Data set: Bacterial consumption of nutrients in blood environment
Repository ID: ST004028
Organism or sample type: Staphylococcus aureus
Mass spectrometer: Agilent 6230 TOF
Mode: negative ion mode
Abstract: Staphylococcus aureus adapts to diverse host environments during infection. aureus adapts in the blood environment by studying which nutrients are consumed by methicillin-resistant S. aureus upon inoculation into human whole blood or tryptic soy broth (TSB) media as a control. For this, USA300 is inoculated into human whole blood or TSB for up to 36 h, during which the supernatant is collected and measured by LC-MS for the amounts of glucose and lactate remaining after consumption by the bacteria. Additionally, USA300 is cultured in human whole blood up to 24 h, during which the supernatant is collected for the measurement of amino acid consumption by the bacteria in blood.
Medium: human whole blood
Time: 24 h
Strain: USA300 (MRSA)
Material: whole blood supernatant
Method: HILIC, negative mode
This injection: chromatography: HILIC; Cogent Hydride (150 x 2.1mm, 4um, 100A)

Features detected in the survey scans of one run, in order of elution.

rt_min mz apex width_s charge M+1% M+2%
1.82 161.004 8.7e3 9 - - -
1.82 267.055 8.7e3 11 - - -
1.82 309.162 8.4e3 11 - - -
1.82 481.174 8.2e3 6 - - -
1.82 362.058 7.2e3 12 - - -
1.82 745.849 6.9e3 6 - - -
1.84 533.212 1.8e4 14 1 44 -
1.84 122.975 1.2e4 19 - - -
1.84 539.212 9.4e3 8 - - -
1.84 612.285 8.5e3 6 - - -
1.84 635.059 8.2e3 10 - - -
1.84 454.213 7.5e3 5 - - -
1.84 532.235 7.3e3 8 - - -
1.86 535.221 2.5e4 19 - - -
1.86 199.803 2.3e4 13 - - -
1.86 519.203 2.3e4 15 1 30 -
1.86 197.023 2.1e4 6 - - -
1.86 223.040 1.8e4 14 - - -
1.86 182.996 1.3e4 7 - - -
1.86 549.229 1.2e4 14 - - -
1.86 291.027 1.2e4 4 - - -
1.86 337.053 8.8e3 13 - - -
1.86 757.484 8.0e3 5 - - -
1.86 1025.671 6.1e3 4 - - -
1.87 728.793 3.3e4 31 - - -
1.87 278.014 2.7e4 7 - - -
1.87 224.024 2.3e4 17 - - -
1.87 192.956 2.1e4 10 - - -
1.87 225.015 2.0e4 8 - - -
1.87 523.184 1.9e4 13 - - -
1.87 94.981 1.8e4 18 - - -
1.87 646.791 1.8e4 24 - - -
1.87 351.069 1.7e4 9 - - -
1.87 178.840 1.7e4 16 - - -
1.87 771.500 1.6e4 11 1 67 -
1.87 463.226 1.4e4 9 - - -
1.87 252.907 1.4e4 22 - - -
1.87 785.516 1.4e4 10 1 51 -
1.87 504.186 1.2e4 8 - - -
1.87 495.188 1.0e4 5 - - -
1.87 84.976 1.0e4 83 - - -
1.87 621.166 9.3e3 7 - - -
1.87 242.025 9.2e3 10 - - -
1.87 682.339 8.6e3 16 - - -
1.87 652.353 8.3e3 13 - - -
1.87 172.840 8.1e3 6 - - -
1.87 946.729 8.0e3 14 - - -
1.87 1053.879 7.6e3 8 - - -
1.87 239.056 7.4e3 8 - - -
1.87 140.985 7.1e3 9 - - -
1.87 696.353 6.9e3 12 - - -
1.87 669.341 6.5e3 5 - - -
1.89 592.236 3.2e4 12 1 38 -
1.89 180.033 2.5e4 17 - - -
1.89 154.964 2.1e4 125 - - -
1.89 213.008 1.5e4 18 - - -
1.89 485.149 1.5e4 11 - - -
1.89 1021.642 9.9e3 15 - - -
1.89 446.098 9.2e3 11 - - -
1.89 174.837 8.6e3 7 - - -
1.89 232.038 8.2e3 23 - - -
1.89 84.003 7.8e3 9 - - -
1.91 136.942 2.9e4 14 - - -
1.91 92.927 2.1e4 13 - - -
1.91 1057.898 1.8e4 107 1 36 -
1.91 433.186 1.6e4 8 - - -
1.91 317.025 1.5e4 5 - - -
1.91 160.967 1.2e4 10 - - -
1.91 690.215 9.6e3 6 - - -
1.91 284.044 8.6e3 19 - - -
1.91 810.168 7.6e3 5 - - -
1.91 632.809 6.1e3 10 - - -
1.91 522.311 5.9e3 7 - - -
1.92 133.949 3.1e4 51 - - -
1.92 212.023 2.1e4 14 - - -
1.92 200.095 1.8e4 15 - - -
1.92 152.006 1.0e4 8 - - -
1.92 809.081 9.8e3 8 - - -
1.92 431.156 8.5e3 9 - - -
1.92 1027.001 6.6e3 8 - - -
1.94 591.149 1.9e4 12 - - -
1.94 848.752 1.6e4 20 - - -
1.94 202.091 1.5e4 6 - - -
1.94 94.924 1.2e4 17 - - -
1.94 711.105 1.2e4 9 - - -
1.94 374.047 9.7e3 7 - - -
1.94 766.753 9.6e3 15 - - -
1.94 163.036 9.2e3 6 - - -
1.94 70.946 8.2e3 31 - - -
1.94 929.038 7.5e3 5 - - -
1.94 864.727 7.2e3 12 - - -
1.94 613.135 6.6e3 7 - - -
1.96 750.775 2.2e4 18 - - -
1.96 129.026 2.2e4 9 - - -
1.96 146.036 1.2e4 16 - - -
1.96 232.928 8.3e3 9 - - -
1.96 413.961 8.1e3 7 - - -
1.96 679.805 7.4e3 9 - - -
1.97 136.027 2.6e4 8 - - -
1.97 607.263 2.1e4 6 - - -
1.97 609.278 1.9e4 6 - - -
1.97 376.057 1.9e4 7 - - -
1.97 197.027 1.8e4 8 - - -
1.97 1087.019 1.8e4 7 - - -
1.97 341.978 1.8e4 7 - - -
1.97 453.137 1.6e4 9 - - -
1.97 511.300 1.5e4 5 - - -
1.97 581.249 1.5e4 7 - - -
1.97 182.033 1.5e4 9 - - -
1.97 483.266 1.3e4 4 - - -
1.97 203.047 1.1e4 10 - - -
1.97 668.796 1.1e4 16 - - -
1.97 360.054 1.0e4 5 - - -
1.97 156.924 9.8e3 17 - - -
1.97 356.140 8.9e3 6 - - -
1.97 1038.006 7.6e3 7 - - -
1.97 75.008 7.5e3 8 - - -
1.97 274.898 7.4e3 7 - - -
1.97 619.827 7.1e3 9 - - -
1.97 570.815 6.3e3 6 - - -
1.97 788.757 6.2e3 8 - - -
1.99 434.863 2.9e4 13 - - -
1.99 212.026 2.9e4 7 - - -
1.99 595.273 2.4e4 10 - - -
1.99 287.052 2.3e4 6 - - -
1.99 652.798 1.9e4 18 - - -
1.99 619.285 1.8e4 4 - - -
1.99 334.050 1.8e4 22 - - -
1.99 271.063 1.5e4 7 - - -
1.99 160.057 1.5e4 7 - - -
1.99 486.103 1.5e4 5 - - -
1.99 649.259 1.4e4 8 - - -
1.99 554.822 1.3e4 16 - - -
1.99 587.265 1.3e4 9 - - -
1.99 548.814 1.3e4 19 - - -
1.99 469.120 1.2e4 9 - - -
1.99 567.226 1.2e4 8 - - -
1.99 400.079 1.1e4 10 - - -
1.99 132.028 1.1e4 13 - - -
1.99 318.078 1.1e4 8 - - -
1.99 340.066 1.1e4 7 - - -
1.99 370.157 9.4e3 7 - - -
1.99 562.222 8.5e3 4 - - -
1.99 391.134 8.5e3 4 - - -
1.99 456.845 8.3e3 9 - - -
1.99 637.303 8.0e3 4 - - -
1.99 525.170 7.6e3 5 - - -
1.99 608.835 7.5e3 6 - - -
1.99 262.051 7.4e3 12 - - -
1.99 470.111 7.0e3 7 - - -
1.99 711.330 6.7e3 6 - - -
1.99 319.067 6.6e3 7 - - -
1.99 348.935 6.4e3 6 - - -
1.99 826.769 6.3e3 7 - - -
2.01 190.019 2.8e4 13 - - -
2.01 352.966 2.7e4 8 - - -
2.01 185.021 2.1e4 12 - - -
2.01 223.045 2.0e4 8 - - -
2.01 279.047 1.2e4 6 - - -
2.01 385.131 1.2e4 8 - - -
2.01 258.071 1.1e4 6 - - -
2.01 697.320 9.7e3 7 - - -
2.01 330.884 9.7e3 10 - - -
2.01 667.328 9.3e3 10 - - -
2.01 598.278 8.6e3 14 - - -
2.01 112.037 8.3e3 25 - - -
2.01 628.294 6.1e3 5 - - -
2.02 454.123 2.1e4 24 - - -
2.02 354.069 1.8e4 8 - - -
2.02 219.045 1.7e4 12 - - -
2.02 380.085 1.5e4 7 - - -
2.02 624.328 1.3e4 12 - - -
2.02 638.341 1.2e4 14 - - -
2.02 450.838 7.8e3 13 - - -
2.04 484.109 2.6e4 7 - - -
2.04 485.131 9.4e3 7 - - -
2.04 610.312 9.3e3 15 - - -
2.04 381.087 9.1e3 10 - - -
2.04 596.290 8.6e3 13 - - -
2.04 668.326 7.8e3 13 - - -
2.04 352.884 7.0e3 8 - - -
2.04 311.001 6.7e3 6 - - -
2.04 539.191 6.6e3 7 - - -
2.06 693.250 2.6e4 9 1 41 -
2.06 453.035 2.3e4 10 - - -
2.06 439.015 1.8e4 10 - - -
2.06 667.238 1.8e4 12 - - -
2.06 625.228 1.7e4 8 - - -
2.06 597.287 1.4e4 12 - - -
2.06 242.049 1.1e4 4 - - -
2.06 911.186 6.4e3 4 - - -
2.06 885.168 6.1e3 4 - - -
2.07 378.918 1.1e4 37 - - -
2.07 765.212 1.0e4 8 - - -
2.07 291.030 9.7e3 10 - - -
2.07 161.002 6.4e3 12 - - -
2.09 555.237 3.3e4 11 1 40 -
2.09 289.004 2.3e4 19 - - -
2.09 678.888 1.7e4 11 - - -
2.09 249.967 1.3e4 8 - - -
2.09 700.870 1.2e4 10 - - -
2.09 150.021 1.2e4 39 - - -
2.09 323.030 1.1e4 9 - - -
2.09 798.847 9.4e3 7 - - -
2.09 315.083 7.3e3 7 - - -
2.09 296.038 6.5e3 13 - - -
2.09 787.192 6.4e3 4 - - -
2.11 263.017 2.7e4 15 - - -
2.11 482.933 2.2e4 11 - - -
2.11 601.210 1.9e4 16 - - -
2.11 180.050 9.6e3 18 - - -
2.11 546.262 9.0e3 12 - - -
2.11 282.971 8.5e3 23 - - -
2.11 151.027 8.1e3 11 - - -
2.11 379.058 7.2e3 7 - - -
2.11 602.222 7.2e3 15 - - -
2.11 387.086 6.5e3 6 - - -
2.11 513.237 6.1e3 6 - - -
2.11 602.895 6.1e3 10 - - -
2.12 129.018 1.4e4 42 - - -
2.12 489.124 1.2e4 6 - - -
2.12 635.875 1.1e4 17 - - -
2.12 755.832 1.0e4 6 - - -
2.12 266.985 9.9e3 7 - - -
2.12 303.050 9.8e3 8 - - -
2.12 286.980 9.7e3 14 - - -
2.12 305.050 9.4e3 11 - - -
2.12 381.081 5.9e3 4 - - -
2.14 204.991 2.4e4 13 - - -
2.14 463.200 2.1e4 15 - - -
2.14 377.062 1.5e4 10 - - -
2.14 187.009 1.4e4 6 - - -
2.14 146.923 1.3e4 31 - - -
2.14 642.295 9.8e3 14 - - -
2.14 656.309 9.2e3 18 - - -
2.14 705.926 8.8e3 9 - - -
2.14 439.171 8.6e3 10 - - -
2.14 573.255 8.1e3 9 - - -
2.14 428.091 7.0e3 8 - - -
2.14 536.224 7.0e3 11 - - -
2.16 519.254 3.1e4 14 - - -
2.16 115.919 2.5e4 40 - - -
2.16 487.989 2.5e4 9 - - -
2.16 481.189 1.6e4 14 - - -
2.16 607.947 1.4e4 9 - - -
2.16 333.063 1.4e4 9 - - -
2.16 411.994 9.8e3 8 - - -
2.16 485.224 8.7e3 20 - - -
2.16 509.972 8.5e3 7 - - -
2.16 668.348 8.3e3 12 - - -
2.16 387.080 7.3e3 7 - - -
2.16 334.106 7.3e3 6 - - -
2.16 428.097 6.1e3 11 - - -
2.17 347.081 2.7e4 11 - - -
2.17 319.961 1.8e4 12 - - -
2.17 281.012 1.3e4 10 - - -
2.17 321.031 1.3e4 11 - - -
2.17 787.923 1.1e4 8 - - -
2.17 375.035 9.0e3 11 - - -
2.17 532.251 8.6e3 15 - - -
2.17 345.068 8.6e3 7 - - -
2.17 569.990 7.4e3 6 - - -
2.17 382.093 7.1e3 6 - - -
2.17 451.179 7.0e3 12 - - -
2.17 497.190 6.4e3 8 - - -
2.17 502.169 6.1e3 10 - - -
2.19 230.013 1.5e4 18 - - -
2.19 667.966 1.3e4 7 - - -
2.19 302.019 1.2e4 19 - - -
2.19 314.048 1.0e4 14 - - -
2.19 232.934 9.1e3 8 - - -
2.19 253.007 8.7e3 8 - - -
2.19 493.998 8.6e3 5 - - -
2.19 515.028 7.8e3 5 - - -
2.19 334.109 7.8e3 11 - - -
2.19 433.178 7.1e3 8 - - -
2.19 912.938 7.0e3 5 - - -
2.19 613.953 6.4e3 4 - - -
2.19 236.042 5.9e3 8 - - -
2.21 472.013 2.6e4 7 - - -
2.21 564.933 2.3e4 10 - - -
2.21 466.957 1.9e4 9 - - -
2.21 271.007 1.5e4 6 - - -
2.21 1066.927 1.4e4 24 - - -
2.21 126.002 1.4e4 10 - - -
2.21 689.949 1.3e4 7 - - -
2.21 591.971 1.1e4 6 - - -
2.21 304.065 7.7e3 12 - - -
2.21 181.965 7.5e3 9 - - -
2.21 279.021 6.8e3 8 - - -
2.21 418.068 5.9e3 14 - - -
2.22 662.910 3.0e4 10 - - -
2.22 439.918 2.6e4 15 - - -
2.22 363.078 2.5e4 5 - - -
2.22 346.999 2.3e4 8 - - -
2.22 243.965 2.1e4 11 - - -
2.22 586.915 1.2e4 9 - - -
2.22 450.195 1.1e4 10 - - -
2.22 368.982 1.1e4 10 - - -
2.22 436.179 1.0e4 12 - - -
2.22 246.061 7.6e3 7 - - -
2.22 446.976 7.1e3 6 - - -
2.22 316.032 6.9e3 7 - - -
2.22 907.885 6.2e3 5 - - -
2.22 320.068 6.1e3 7 - - -
2.24 537.895 2.6e4 16 - - -
2.24 426.128 1.3e4 16 - - -
2.24 684.893 1.2e4 10 - - -
2.24 782.871 9.0e3 10 - - -
2.24 1037.995 8.6e3 16 - - -
2.24 235.992 8.1e3 32 - - -
2.24 366.115 7.7e3 5 - - -
2.24 317.043 7.6e3 8 - - -
2.24 79.957 7.5e3 11 - - -
2.26 341.944 2.5e4 14 - - -
2.26 654.336 1.7e4 20 - - -
2.26 559.877 1.6e4 15 - - -
2.26 426.123 1.3e4 7 - - -
2.26 503.193 1.3e4 11 - - -
2.26 509.219 9.0e3 17 - - -
2.26 383.096 6.0e3 12 - - -
2.27 657.855 2.1e4 16 - - -
2.27 461.904 1.2e4 11 - - -
2.27 397.118 1.0e4 14 - - -
2.27 639.310 9.8e3 25 - - -
2.27 581.863 6.9e3 6 - - -
2.27 777.815 6.5e3 7 - - -
2.27 185.026 6.3e3 8 - - -
2.29 364.121 1.9e4 10 - - -
2.29 640.321 1.8e4 18 1 52 -
2.29 626.305 1.3e4 22 1 48 -
2.29 326.032 1.1e4 9 - - -
2.29 655.322 9.5e3 7 - - -
2.29 515.164 9.3e3 23 - - -
2.29 679.837 7.5e3 7 - - -
2.29 157.861 7.3e3 33 - - -
2.31 171.054 1.2e4 13 - - -
2.31 533.215 9.5e3 6 - - -
2.31 195.935 9.4e3 24 - - -
2.31 116.954 9.3e3 24 - - -
2.31 238.986 8.7e3 12 - - -
2.31 248.041 7.7e3 10 - - -
2.31 284.971 7.5e3 15 - - -
2.31 285.051 7.4e3 17 - - -
2.31 412.115 6.5e3 12 - - -
2.31 261.135 6.3e3 4 - - -
2.32 111.005 1.4e4 44 - - -
2.32 499.246 1.1e4 17 - - -
2.32 1021.648 1.0e4 9 - - -
2.32 377.077 1.0e4 5 - - -
2.32 513.250 7.8e3 14 - - -
2.32 350.106 7.5e3 6 - - -
2.32 314.055 7.0e3 7 - - -
2.32 156.923 6.7e3 11 - - -
2.32 94.924 5.9e3 11 - - -
2.34 199.803 2.3e4 18 - - -
2.34 192.943 2.1e4 13 - - -
2.34 238.071 1.8e4 12 - - -
2.34 390.880 1.6e4 12 - - -
2.34 282.970 1.5e4 14 - - -
2.34 202.091 8.8e3 24 - - -
2.34 498.300 8.6e3 15 - - -
2.34 146.031 8.2e3 21 - - -
2.34 475.204 7.6e3 12 - - -
2.34 183.009 6.5e3 7 - - -
2.34 349.069 6.4e3 12 - - -
2.34 201.800 6.2e3 12 - - -
2.34 172.840 6.0e3 9 - - -
2.36 562.289 1.7e4 8 - - -
2.36 464.312 1.5e4 8 - - -
2.36 157.009 1.3e4 20 - - -
2.36 379.093 1.1e4 10 - - -
2.36 388.067 1.1e4 17 - - -
2.36 655.308 1.0e4 7 - - -
2.36 147.026 9.8e3 29 - - -
2.36 564.264 8.8e3 19 - - -
2.36 669.321 8.3e3 12 - - -
2.36 291.056 7.6e3 5 - - -
2.36 563.283 7.6e3 7 - - -
2.37 453.195 2.7e4 10 1 34 -
2.37 602.259 9.9e3 14 1 55 -
2.37 671.133 9.3e3 8 - - -
2.37 377.083 9.2e3 9 - - -
2.37 670.308 8.6e3 10 - - -
2.39 439.086 1.3e4 11 - - -
2.39 769.109 1.3e4 10 - - -
2.39 560.269 1.2e4 4 - - -
2.39 497.201 1.2e4 9 - - -
2.39 265.087 1.0e4 5 - - -
2.39 571.128 9.3e3 12 - - -
2.39 462.296 9.3e3 7 - - -
2.39 537.071 8.9e3 11 - - -
2.39 656.292 8.2e3 10 - - -
2.39 616.278 7.5e3 13 - - -
2.39 371.036 7.4e3 7 - - -
2.39 667.324 6.8e3 10 - - -
2.39 576.805 6.5e3 6 - - -
2.39 264.069 6.1e3 4 - - -
2.39 683.326 5.9e3 8 - - -
2.41 442.089 1.8e4 13 - - -
